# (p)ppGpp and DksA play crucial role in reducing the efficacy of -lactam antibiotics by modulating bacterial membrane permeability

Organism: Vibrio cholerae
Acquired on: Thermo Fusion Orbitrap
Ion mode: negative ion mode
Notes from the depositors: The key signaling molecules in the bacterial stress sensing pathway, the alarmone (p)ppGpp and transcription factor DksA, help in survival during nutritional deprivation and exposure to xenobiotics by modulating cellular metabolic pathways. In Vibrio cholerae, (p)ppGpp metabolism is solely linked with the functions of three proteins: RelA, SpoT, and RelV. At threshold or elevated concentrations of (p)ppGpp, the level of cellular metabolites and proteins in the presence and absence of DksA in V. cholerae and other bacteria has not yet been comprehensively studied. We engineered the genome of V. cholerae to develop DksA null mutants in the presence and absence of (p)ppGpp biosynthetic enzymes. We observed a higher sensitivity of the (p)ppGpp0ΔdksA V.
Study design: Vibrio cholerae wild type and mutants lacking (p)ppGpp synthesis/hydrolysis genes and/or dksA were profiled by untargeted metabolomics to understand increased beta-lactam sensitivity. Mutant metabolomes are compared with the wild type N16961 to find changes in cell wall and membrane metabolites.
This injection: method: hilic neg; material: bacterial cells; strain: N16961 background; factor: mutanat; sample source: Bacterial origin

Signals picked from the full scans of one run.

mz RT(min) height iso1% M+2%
314.9803 5.73 8.7e3 - -
173.0931 5.73 8.5e3 - -
320.7469 5.73 8.0e3 - -
412.7082 5.73 7.8e3 - -
296.9189 5.73 7.0e3 - -
176.8433 5.73 6.8e3 - -
352.9451 5.73 6.8e3 - -
238.9941 5.73 6.4e3 - -
220.9961 5.73 6.3e3 - -
169.8768 5.73 6.1e3 - -
322.8015 5.73 5.9e3 - -
296.7598 5.73 5.8e3 - -
390.6612 5.73 5.6e3 - -
304.7729 5.73 5.6e3 - -
300.7541 5.73 5.3e3 - -
362.8201 5.73 5.1e3 - -
248.8114 5.73 5.1e3 - -
396.7340 5.73 5.0e3 - -
494.6538 5.73 4.8e3 - -
290.9358 5.73 4.7e3 - -
552.6128 5.73 4.6e3 - -
394.8959 5.73 4.5e3 - -
116.9723 5.76 5.1e4 - -
378.2279 5.76 1.6e4 23 36
310.9943 5.76 1.1e4 - -
134.9255 5.76 1.0e4 - -
344.7913 5.76 1.0e4 - -
322.7442 5.76 9.8e3 - -
262.8456 5.76 9.7e3 - -
286.8901 5.76 9.3e3 - -
246.8143 5.76 8.4e3 - -
310.9346 5.76 8.1e3 - -
384.8672 5.76 7.9e3 - -
346.7888 5.76 7.0e3 - -
470.6094 5.76 6.8e3 - -
328.9006 5.76 6.7e3 - -
420.7214 5.76 6.2e3 - -
264.8429 5.76 5.8e3 - -
219.0987 5.76 5.4e3 - -
418.7241 5.76 5.1e3 - -
368.8931 5.76 4.8e3 - -
112.0232 5.76 4.6e3 - -
131.0348 5.79 5.1e4 - -
165.0405 5.79 2.1e4 - -
218.0065 5.79 1.7e4 - -
254.9681 5.79 1.1e4 - -
227.0329 5.79 1.1e4 - -
336.7782 5.79 7.1e3 - -
162.9398 5.79 6.9e3 - -
442.7684 5.79 5.8e3 - -
288.8875 5.79 5.4e3 - -
143.0210 5.79 5.2e3 - -
180.8400 5.79 4.6e3 - -
71.0137 5.82 5.3e4 - -
261.0552 5.82 4.5e4 11 -
188.9362 5.82 2.3e4 - -
227.9368 5.82 2.1e4 - -
212.9807 5.82 1.6e4 - -
294.1560 5.82 1.3e4 - -
299.0112 5.82 7.9e3 - -
118.0409 5.82 6.0e3 - -
127.0763 5.82 6.0e3 - -
235.0825 5.82 5.7e3 - -
157.0505 5.82 5.7e3 - -
352.8620 5.82 5.2e3 - -
144.0453 5.82 5.2e3 - -
417.5716 5.85 3.3e4 - -
378.7705 5.85 1.5e4 - -
218.0670 5.85 1.2e4 - -
402.8150 5.85 9.4e3 - -
338.8172 5.85 7.5e3 - -
170.0455 5.85 7.3e3 - -
450.7056 5.85 7.1e3 - -
197.0067 5.85 5.4e3 - -
380.8893 5.85 5.0e3 - -
252.9524 5.88 4.9e4 - -
302.8405 5.88 3.4e4 - -
174.9779 5.88 3.0e4 - -
310.9579 5.88 2.4e4 - -
304.8378 5.88 2.4e4 - -
348.9138 5.88 2.3e4 - -
212.9339 5.88 2.1e4 - -
230.9051 5.88 2.0e4 - -
326.8851 5.88 1.9e4 - -
214.9964 5.88 1.8e4 - -
192.9488 5.88 1.7e4 - -
286.8667 5.88 1.6e4 - -
238.9366 5.88 1.5e4 - -
154.9751 5.88 1.3e4 - -
236.9784 5.88 1.3e4 - -
350.9294 5.88 1.2e4 - -
422.8465 5.88 1.2e4 - -
310.9111 5.88 1.2e4 - -
376.7731 5.88 1.2e4 - -
352.0645 5.88 1.1e4 - -
328.8825 5.88 1.0e4 - -
380.7677 5.88 1.0e4 - -
360.7992 5.88 8.4e3 - -
400.8177 5.88 8.1e3 - -
201.9970 5.88 6.2e3 - -
